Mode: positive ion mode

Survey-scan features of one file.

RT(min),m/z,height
4.07,1294.210,4.8e1
4.07,570.275,1.5e1
4.08,342.086,5.5e1
4.08,728.215,4.4e1
4.08,729.199,2.2e1
4.08,341.766,2.1e1
4.08,455.984,1.1e1
4.08,293.069,5.0e1
4.08,339.514,4.8e1
4.08,503.198,3.5e1
4.08,701.104,3.3e1
4.10,581.164,2.6e1
4.10,593.249,1.9e1
4.12,447.103,6.0e1
4.12,169.051,2.6e1
4.12,786.067,1.7e1
4.13,158.005,2.0e1
4.14,159.105,5.6e1
4.14,177.060,1.1e1
4.15,1694.457,5.6e1
4.15,1747.371,3.3e1
4.15,445.124,2.4e1
4.16,587.143,4.7e1
4.16,665.092,2.6e1
4.16,660.088,1.6e1
4.18,451.131,2.2e1
4.18,330.550,2.0e1
4.19,563.218,3.0e1
4.19,331.156,2.9e1
4.19,159.103,4.2e1
4.19,199.063,2.3e1
4.21,113.969,3.9e1
4.21,484.234,3.1e1
4.22,155.007,2.4e1
4.22,389.187,1.6e1
4.24,111.020,2.5e1
4.24,593.146,2.2e1
4.24,235.552,1.4e1
4.26,449.121,5.0e1
4.27,758.246,1.4e1
